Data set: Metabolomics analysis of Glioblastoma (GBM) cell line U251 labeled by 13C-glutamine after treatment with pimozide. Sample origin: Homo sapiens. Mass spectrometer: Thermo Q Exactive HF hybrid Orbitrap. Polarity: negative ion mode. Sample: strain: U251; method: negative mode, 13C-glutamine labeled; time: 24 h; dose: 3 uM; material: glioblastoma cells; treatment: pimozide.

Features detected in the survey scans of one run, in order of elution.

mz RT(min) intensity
244.985 4.09 3.8e5
308.997 4.10 3.1e5
98.956 4.10 3.7e5
281.035 4.11 2.0e5
128.997 4.12 1.7e5
192.991 4.12 1.9e5
373.011 4.12 1.8e5
194.989 4.13 1.1e6
293.179 4.13 6.6e5
309.174 4.13 3.2e5
162.999 4.13 2.3e5
341.004 4.13 2.2e5
168.989 4.13 5.4e5
353.200 4.13 1.8e5
212.979 4.13 3.2e5
279.163 4.13 2.1e5
149.987 4.14 3.3e5
276.991 4.15 2.8e5
323.013 4.15 2.0e5
99.926 4.15 8.4e5
355.020 4.15 1.7e5
291.007 4.16 3.8e5
130.992 4.16 1.2e6
118.993 4.17 1.1e6
259.001 4.17 5.4e5
241.144 4.17 2.3e5
181.014 4.17 2.7e5
226.995 4.18 6.0e5
137.036 4.18 3.4e5
339.200 4.19 3.6e5
273.016 4.19 2.2e5
147.066 4.19 2.0e5
138.971 4.19 2.6e5
133.051 4.20 3.6e5
325.184 4.21 1.0e6
240.974 4.21 3.5e5
103.040 4.21 5.6e5
175.061 4.21 3.0e5
208.984 4.22 2.8e5
272.980 4.22 2.1e5
311.168 4.22 8.3e5
115.040 4.22 2.1e5
326.187 4.22 2.1e5
209.004 4.22 3.4e5
176.998 4.22 6.3e5
297.153 4.23 3.5e5
162.999 4.23 2.7e5
127.001 4.24 5.5e5
244.137 4.24 4.6e5
172.007 4.25 6.7e5
165.019 4.25 2.5e5
241.010 4.26 3.5e5
129.056 4.26 2.9e5
213.964 4.26 2.1e5
240.051 4.26 3.5e5
228.994 4.27 8.5e5
226.978 4.27 3.5e5
296.981 4.27 2.8e5
357.055 4.27 2.1e5
145.051 4.28 3.8e5
158.082 4.28 3.4e5
201.113 4.28 2.4e5
170.987 4.28 7.4e5
254.990 4.28 3.0e5
288.015 4.28 2.7e5
242.010 4.28 2.0e5
130.033 4.28 1.8e5
174.023 4.28 1.2e6
190.994 4.28 2.4e5
71.014 4.28 1.8e5
342.044 4.29 1.0e6
322.067 4.29 4.5e5
347.103 4.29 2.7e5
247.001 4.29 2.2e5
352.119 4.29 2.1e5
115.004 4.29 9.9e5
92.996 4.32 3.2e5
231.931 4.33 7.7e5
137.024 4.34 5.3e5
264.991 4.34 1.8e5
190.054 4.35 5.4e5
279.038 4.36 7.4e5
173.926 4.36 1.7e5
281.035 4.36 2.3e5
213.880 4.36 1.9e5
237.076 4.37 1.8e5
243.062 4.37 2.9e5
419.987 4.38 3.1e5
129.019 4.38 3.9e5
132.900 4.40 2.0e5
118.924 4.40 8.2e5
209.045 4.41 1.7e5
187.097 4.41 1.1e6
169.863 4.41 1.8e5
135.895 4.41 4.3e5
189.921 4.41 1.9e5
194.906 4.41 2.4e5
101.941 4.41 1.9e5
136.892 4.42 1.2e6
114.934 4.42 1.9e5
100.961 4.43 7.3e5
142.929 4.44 1.9e5
205.839 4.44 2.0e5
207.836 4.44 1.8e5
117.929 4.47 4.4e5
264.991 4.47 3.3e5
155.866 4.47 9.8e5
103.015 4.47 3.4e5
86.008 4.48 1.8e5
201.802 4.48 5.3e5
157.863 4.48 1.8e5
228.994 4.48 1.2e6
193.815 4.48 2.6e5
247.001 4.48 1.9e5
154.869 4.49 1.8e5
255.822 4.49 1.0e6
257.819 4.49 1.0e6
259.815 4.49 3.7e5
304.853 4.49 1.7e5
153.868 4.49 1.6e6
206.972 4.50 2.1e5
423.161 4.50 2.0e5
243.937 4.50 2.0e5
194.103 4.51 9.2e5
190.071 4.51 4.8e5
101.934 4.51 6.5e5
173.082 4.52 5.5e5
145.924 4.53 4.1e5
91.004 4.53 8.6e5
98.939 4.53 2.9e5
161.045 4.57 1.1e6
213.889 4.59 5.1e5
215.886 4.59 3.2e5
155.952 4.59 1.1e6
146.983 4.59 3.0e5
187.097 4.60 2.0e5
305.044 4.60 1.9e5
92.034 4.60 2.2e5
201.038 4.60 1.5e6
125.873 4.60 3.7e5
217.011 4.60 1.8e5
231.967 4.60 1.8e5
199.978 4.60 1.8e5
187.042 4.60 1.4e6
188.949 4.60 1.1e6
219.033 4.60 5.3e5
221.028 4.60 3.3e5
127.870 4.60 2.1e5
241.973 4.61 1.1e6
173.962 4.61 5.5e5
186.045 4.61 3.4e5
133.051 4.61 3.9e5
144.960 4.61 2.5e5
101.924 4.63 2.6e5
83.025 4.64 1.7e5
100.926 4.65 1.0e6
97.931 4.65 4.6e5
611.145 4.66 1.4e6
621.178 4.66 7.2e5
638.143 4.66 1.7e5
171.947 4.66 1.6e6
201.957 4.66 4.6e5
145.931 4.66 2.5e5
144.066 4.66 1.7e5
249.941 4.67 3.2e5
176.039 4.68 5.5e5
235.926 4.68 6.2e5
101.934 4.69 5.5e5
145.924 4.69 3.4e5
98.939 4.69 2.4e5
118.924 4.69 5.2e5
218.067 4.70 6.3e5
286.887 4.70 1.9e5
155.866 4.71 2.4e5
241.144 4.71 8.1e5
357.061 4.72 3.5e5
300.992 4.72 2.5e5
227.129 4.72 2.1e5
440.996 4.72 1.9e5
278.973 4.72 1.7e5
173.082 4.73 8.6e5
356.999 4.73 7.5e5
154.015 4.73 4.8e5
339.008 4.73 4.6e5
374.988 4.73 4.2e5
391.002 4.73 3.2e5
268.985 4.73 3.2e5
88.040 4.73 2.5e5
423.009 4.73 2.5e5
405.020 4.73 2.1e5
236.979 4.73 1.8e5
418.993 4.73 1.7e5
408.990 4.73 1.7e5
324.992 4.73 3.9e5
307.001 4.73 3.9e5
373.012 4.73 3.5e5
201.077 4.73 3.0e5
336.992 4.73 3.0e5
368.999 4.73 2.9e5
351.010 4.73 2.9e5
